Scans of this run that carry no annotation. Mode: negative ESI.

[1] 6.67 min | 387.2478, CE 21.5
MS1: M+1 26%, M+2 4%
mzs: [69.994, 147.055, 159.055, 162.024, 163.033, 325.265, 359.253, 387.248]
intensities: [9, 49, 8, 36, 356, 14, 201, 1000]

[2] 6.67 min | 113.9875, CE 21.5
mzs: [68.994, 69.998, 97.930, 113.987]
intensities: [1000, 833, 294, 164]

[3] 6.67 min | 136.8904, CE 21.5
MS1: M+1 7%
mzs: [93.033, 102.851, 136.891]
intensities: [195, 15, 1000]

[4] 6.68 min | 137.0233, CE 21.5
mzs: [70.970, 93.033, 105.066, 137.023]
intensities: [352, 1000, 81, 952]

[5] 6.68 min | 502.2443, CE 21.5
mzs: [68.994, 70.986, 112.984, 113.987, 210.154, 219.098, 239.152, 416.209, 484.351]
intensities: [93, 162, 1000, 65, 36, 36, 37, 45, 46]

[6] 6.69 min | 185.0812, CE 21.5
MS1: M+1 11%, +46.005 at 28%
mzs: [58.980, 85.106, 123.080, 125.096, 138.890, 140.866, 140.899, 141.091, 156.894, 185.081]
intensities: [65, 71, 141, 242, 75, 98, 685, 988, 1000, 631]

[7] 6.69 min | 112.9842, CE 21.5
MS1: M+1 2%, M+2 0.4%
mzs: [68.994, 112.984]
intensities: [1000, 99]

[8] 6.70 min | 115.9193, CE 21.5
mzs: [70.894, 70.899, 99.924, 115.919]
intensities: [8, 10, 106, 1000]

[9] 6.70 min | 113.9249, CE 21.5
mzs: [68.994, 69.998, 85.884, 97.930, 113.925]
intensities: [330, 316, 9, 98, 1000]

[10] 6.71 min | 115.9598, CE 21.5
mzs: [69.568, 99.924]
intensities: [120, 1000]

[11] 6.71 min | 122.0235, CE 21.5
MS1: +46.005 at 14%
mzs: [66.407, 70.607, 70.612, 74.458, 80.518, 94.028, 122.023]
intensities: [70, 264, 186, 65, 75, 342, 1000]

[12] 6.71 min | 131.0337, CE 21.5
mzs: [69.033, 85.064, 87.044, 98.938, 99.924, 113.925, 131.034]
intensities: [57, 149, 260, 84, 281, 1000, 125]

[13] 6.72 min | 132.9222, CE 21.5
mzs: [100.932, 115.919, 116.920, 132.922]
intensities: [87, 1000, 59, 200]

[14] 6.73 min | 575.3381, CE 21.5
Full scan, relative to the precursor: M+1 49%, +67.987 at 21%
mzs: [153.091, 163.032, 375.233, 485.341, 511.322, 529.332]
intensities: [148, 184, 874, 79, 60, 1000]

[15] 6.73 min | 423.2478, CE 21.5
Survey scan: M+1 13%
mzs: [163.033, 219.114, 219.132, 387.247, 423.248]
intensities: [21, 30, 25, 82, 1000]

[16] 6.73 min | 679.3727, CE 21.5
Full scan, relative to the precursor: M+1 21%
mzs: [70.051, 70.056, 158.974, 163.033, 679.373]
intensities: [48, 82, 56, 23, 1000]

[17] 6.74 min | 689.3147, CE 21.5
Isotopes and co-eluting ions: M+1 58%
mzs: [100.932, 115.919, 133.840, 158.974, 163.032, 199.029, 244.743, 266.853, 411.189, 575.823, 617.354]
intensities: [212, 441, 24, 1000, 71, 22, 25, 21, 25, 31, 27]

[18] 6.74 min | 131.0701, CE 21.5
mzs: [85.028, 85.064, 87.044, 98.937, 99.924, 113.925]
intensities: [62, 84, 292, 80, 394, 1000]

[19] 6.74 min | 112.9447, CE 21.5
mzs: [68.994]
intensities: [1000]

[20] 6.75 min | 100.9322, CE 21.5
mzs: [99.924, 100.925, 100.932, 100.967, 101.023]
intensities: [257, 225, 1000, 5, 6]

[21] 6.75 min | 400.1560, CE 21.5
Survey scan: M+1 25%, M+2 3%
mzs: [99.924, 100.932, 115.919, 116.927, 144.922, 355.158]
intensities: [580, 160, 367, 39, 406, 1000]

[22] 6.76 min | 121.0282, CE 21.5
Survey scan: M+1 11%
mzs: [65.071, 94.008, 94.028, 121.028]
intensities: [20, 18, 22, 1000]

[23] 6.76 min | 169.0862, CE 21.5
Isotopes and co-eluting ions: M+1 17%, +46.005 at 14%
mzs: [71.048, 97.064, 125.059, 125.096, 169.086]
intensities: [51, 53, 149, 1000, 405]

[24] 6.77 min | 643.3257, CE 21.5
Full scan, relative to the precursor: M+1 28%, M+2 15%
mzs: [52.045, 66.961, 68.994, 100.932, 112.984, 115.919, 158.974, 163.032, 287.121, 387.245, 554.372]
intensities: [32, 30, 107, 50, 1000, 141, 234, 146, 36, 36, 40]

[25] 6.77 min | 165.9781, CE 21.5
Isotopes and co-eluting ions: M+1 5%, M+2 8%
mzs: [57.975, 134.005, 165.978]
intensities: [6, 11, 1000]

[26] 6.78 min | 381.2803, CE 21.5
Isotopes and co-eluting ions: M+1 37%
mzs: [163.032, 339.075, 381.280]
intensities: [16, 38, 1000]

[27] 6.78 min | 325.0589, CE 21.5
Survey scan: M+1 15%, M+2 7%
mzs: [104.120, 120.955, 122.968, 150.835, 161.017, 162.025, 163.032, 174.954, 261.116, 279.232, 307.224, 325.059]
intensities: [10, 11, 10, 9, 15, 289, 144, 11, 10, 10, 12, 1000]

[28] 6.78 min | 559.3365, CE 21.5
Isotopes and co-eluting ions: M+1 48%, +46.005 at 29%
mzs: [163.033, 559.344]
intensities: [1000, 38]

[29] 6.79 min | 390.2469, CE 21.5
mzs: [56.931, 143.022, 147.056, 164.036, 165.029, 166.032, 235.960, 333.908, 355.158, 362.253, 390.248]
intensities: [22, 21, 29, 34, 178, 79, 24, 23, 139, 143, 1000]

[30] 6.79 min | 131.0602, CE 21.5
mzs: [68.972, 68.977, 85.064, 87.044, 98.938, 99.924, 113.022, 113.925, 131.060]
intensities: [551, 169, 62, 149, 70, 160, 31, 610, 1000]

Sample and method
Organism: Solanum lycopersicum
MS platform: Thermo Q Exactive Plus Orbitrap
Strain: Moneymaker
Method: C30 reversed phase, negative mode
Material: roots
Extract: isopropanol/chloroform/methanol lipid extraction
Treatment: control (no waterlogging)
This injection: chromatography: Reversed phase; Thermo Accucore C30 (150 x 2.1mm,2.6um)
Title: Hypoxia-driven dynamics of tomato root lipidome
